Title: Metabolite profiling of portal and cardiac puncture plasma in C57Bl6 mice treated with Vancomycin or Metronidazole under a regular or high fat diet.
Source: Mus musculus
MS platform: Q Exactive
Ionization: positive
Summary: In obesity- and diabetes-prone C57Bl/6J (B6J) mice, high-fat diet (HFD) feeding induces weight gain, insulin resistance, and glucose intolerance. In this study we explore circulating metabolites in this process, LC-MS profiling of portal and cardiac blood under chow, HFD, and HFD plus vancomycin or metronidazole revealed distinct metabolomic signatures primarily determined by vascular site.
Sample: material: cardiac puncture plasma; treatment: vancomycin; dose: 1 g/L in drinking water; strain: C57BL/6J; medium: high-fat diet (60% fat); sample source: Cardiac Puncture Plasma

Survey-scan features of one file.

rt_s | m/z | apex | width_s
397 | 89.615 | 1.7e5 | 3
398 | 136.111 | 2.7e6 | 2
398 | 86.948 | 1.7e6 | 1
398 | 87.171 | 2.2e5 | 1
398 | 146.059 | 1.8e5 | 2
399 | 796.576 | 2.5e6 | 4
399 | 792.582 | 1.6e6 | 4
399 | 146.091 | 4.2e5 | 3
399 | 249.059 | 1.7e5 | 2
399 | 136.111 | 2.8e6 | 1
399 | 796.612 | 1.4e6 | 4
399 | 159.091 | 6.2e5 | 3
399 | 87.172 | 3.9e5 | 4
399 | 227.077 | 2.6e5 | 3
399 | 272.256 | 1.7e5 | 4
399 | 792.545 | 3.2e5 | 3
399 | 118.064 | 2.8e5 | 7
399 | 132.080 | 1.8e5 | 3
400 | 195.638 | 4.3e5 | 2
400 | 87.060 | 2.1e6 | 2
400 | 797.616 | 6.1e5 | 4
400 | 329.313 | 2.6e5 | 2
400 | 157.075 | 2.3e5 | 4
400 | 428.371 | 2.0e6 | 3
400 | 87.508 | 8.4e5 | 1
400 | 778.531 | 4.0e5 | 3
400 | 793.549 | 2.2e5 | 3
400 | 798.588 | 5.7e5 | 5
400 | 196.141 | 2.0e5 | 1
401 | 742.569 | 1.3e6 | 3
402 | 301.119 | 2.4e5 | 3
402 | 87.174 | 1.7e6 | 3
402 | 184.072 | 1.5e6 | 13
402 | 87.172 | 1.0e6 | 2
402 | 87.619 | 5.3e5 | 3
402 | 196.897 | 2.4e5 | 3
402 | 196.646 | 6.5e5 | 3
402 | 754.531 | 4.0e5 | 4
402 | 84.282 | 1.1e6 | 1
402 | 87.733 | 2.8e5 | 2
403 | 84.393 | 1.0e6 | 1
403 | 87.622 | 6.5e5 | 3
403 | 209.091 | 4.0e5 | 3
403 | 117.065 | 3.3e5 | 3
403 | 84.282 | 2.6e6 | 1
403 | 771.599 | 2.5e5 | 4
403 | 770.561 | 8.6e5 | 4
403 | 425.343 | 2.9e5 | 3
403 | 193.095 | 1.9e5 | 1
403 | 772.613 | 6.4e5 | 5
404 | 84.059 | 2.7e5 | 5
404 | 84.058 | 1.7e5 | 4
404 | 758.504 | 1.1e6 | 5
404 | 84.617 | 4.3e5 | 1
405 | 424.339 | 1.0e6 | 3
405 | 84.505 | 7.9e5 | 5
405 | 769.552 | 2.5e5 | 3
405 | 189.639 | 7.8e5 | 5
405 | 189.889 | 3.1e5 | 5
405 | 270.216 | 2.0e5 | 2
405 | 84.730 | 2.1e5 | 3
405 | 84.507 | 2.4e6 | 5
406 | 84.619 | 1.2e6 | 5
406 | 84.505 | 1.1e6 | 4
406 | 84.617 | 6.2e5 | 5
406 | 190.142 | 1.7e5 | 4
406 | 747.566 | 6.8e5 | 3
406 | 744.547 | 2.0e6 | 4
407 | 744.584 | 2.3e6 | 4
407 | 746.562 | 1.7e6 | 3
407 | 774.628 | 3.7e5 | 5
407 | 781.045 | 2.5e5 | 3
407 | 770.054 | 2.1e5 | 7
407 | 380.253 | 2.0e5 | 2
407 | 81.615 | 7.3e5 | 2
407 | 81.393 | 2.5e5 | 3
407 | 422.324 | 2.0e5 | 2
407 | 81.616 | 9.0e5 | 3
407 | 748.576 | 6.8e5 | 4
407 | 776.605 | 2.8e5 | 4
407 | 716.553 | 2.3e5 | 2
408 | 398.323 | 1.1e6 | 3
408 | 718.568 | 6.0e5 | 3
408 | 768.580 | 2.4e5 | 3
408 | 775.633 | 1.7e5 | 2
408 | 84.395 | 1.8e6 | 2
408 | 81.617 | 1.1e6 | 2
408 | 206.091 | 9.7e5 | 3
408 | 234.097 | 6.2e5 | 3
408 | 564.355 | 4.4e5 | 3
408 | 774.556 | 3.3e5 | 3
408 | 81.727 | 2.8e5 | 2
408 | 84.731 | 2.3e5 | 3
408 | 228.073 | 4.6e5 | 3
408 | 81.728 | 4.3e5 | 2
408 | 382.269 | 1.8e5 | 3
409 | 158.091 | 2.6e6 | 4
409 | 648.375 | 8.1e5 | 4
409 | 232.081 | 4.6e5 | 3
409 | 254.063 | 2.8e5 | 3
409 | 80.024 | 1.9e5 | 10
409 | 768.543 | 1.8e5 | 4
409 | 720.547 | 5.8e5 | 3
409 | 88.075 | 3.6e5 | 3
409 | 704.515 | 2.1e5 | 3
409 | 204.075 | 1.8e5 | 3
409 | 706.532 | 2.1e6 | 3
409 | 720.583 | 2.1e6 | 4
409 | 301.283 | 1.2e6 | 3
409 | 128.130 | 8.2e5 | 1
409 | 252.180 | 2.3e5 | 3
410 | 347.139 | 5.7e5 | 3
410 | 371.324 | 3.6e5 | 3
410 | 393.306 | 2.6e5 | 3
410 | 728.515 | 1.9e5 | 3
410 | 193.096 | 1.4e6 | 3
410 | 213.062 | 9.1e5 | 4
410 | 396.308 | 4.9e5 | 3
410 | 272.206 | 4.2e5 | 3
410 | 90.976 | 2.6e5 | 3
410 | 191.080 | 1.6e6 | 3
410 | 176.070 | 5.0e5 | 3
410 | 144.981 | 9.3e5 | 8
410 | 127.124 | 6.4e5 | 1
410 | 369.121 | 2.1e5 | 3
410 | 394.292 | 2.1e5 | 4
410 | 250.178 | 1.8e5 | 5
411 | 131.048 | 3.4e5 | 3
411 | 146.979 | 5.7e5 | 6
411 | 118.064 | 2.6e5 | 13
411 | 190.085 | 1.8e5 | 3
411 | 210.049 | 1.5e6 | 3
411 | 221.091 | 5.7e5 | 4
411 | 149.059 | 4.5e5 | 3
411 | 776.571 | 2.6e5 | 4
411 | 167.083 | 2.2e5 | 3
412 | 114.066 | 2.7e5 | 11
412 | 370.292 | 1.2e6 | 3
412 | 127.124 | 1.0e6 | 2
412 | 130.158 | 5.0e5 | 4
412 | 157.109 | 2.2e5 | 2
412 | 352.068 | 1.8e5 | 4
412 | 218.099 | 1.1e6 | 3
413 | 372.308 | 1.2e6 | 3
413 | 88.112 | 4.8e5 | 4
413 | 239.147 | 2.1e5 | 11
413 | 171.148 | 8.4e5 | 2
413 | 116.143 | 2.1e5 | 4
414 | 130.097 | 7.0e5 | 2
414 | 101.070 | 9.1e5 | 6
414 | 347.147 | 2.6e6 | 4
414 | 369.129 | 4.8e5 | 3
414 | 81.017 | 4.0e5 | 37
414 | 427.300 | 2.4e5 | 12
414 | 240.179 | 1.7e5 | 6
414 | 128.081 | 8.1e5 | 2
415 | 124.086 | 3.6e5 | 10
415 | 101.070 | 9.0e5 | 5
415 | 286.221 | 4.1e5 | 3
415 | 83.060 | 3.4e5 | 19
416 | 128.081 | 1.1e6 | 2
416 | 182.984 | 5.3e5 | 1
416 | 141.958 | 2.2e5 | 1
416 | 130.097 | 5.3e5 | 2
416 | 258.190 | 2.2e5 | 3
416 | 145.169 | 2.1e5 | 35
416 | 368.276 | 2.8e5 | 4
416 | 155.009 | 4.5e5 | 3
416 | 116.106 | 1.8e5 | 9
417 | 72.080 | 8.2e5 | 1
417 | 158.153 | 5.1e5 | 3
417 | 276.124 | 4.3e5 | 3
417 | 231.169 | 1.7e5 | 3
417 | 126.054 | 1.7e5 | 6
417 | 195.122 | 6.0e5 | 34
417 | 347.296 | 2.4e5 | 3
418 | 226.043 | 8.7e5 | 4
418 | 130.108 | 2.9e5 | 12
418 | 261.129 | 1.9e5 | 10
418 | 165.054 | 2.3e6 | 2
418 | 136.075 | 1.4e6 | 3
418 | 123.043 | 2.0e5 | 3
418 | 100.075 | 1.9e5 | 34
418 | 341.288 | 2.6e6 | 3
418 | 234.156 | 1.1e6 | 5
418 | 194.127 | 4.8e5 | 4
418 | 221.091 | 3.1e5 | 4
418 | 135.101 | 2.6e5 | 10
418 | 362.017 | 2.3e5 | 3
418 | 243.072 | 2.3e5 | 2
418 | 346.704 | 2.0e5 | 1
419 | 172.145 | 2.5e6 | 3
419 | 72.080 | 2.4e6 | 3
419 | 150.127 | 1.8e6 | 4
419 | 154.122 | 3.9e5 | 3
419 | 274.095 | 3.8e5 | 5
419 | 608.381 | 3.7e5 | 4
419 | 139.122 | 2.6e5 | 33
419 | 166.057 | 2.4e5 | 3
419 | 229.201 | 2.1e5 | 6
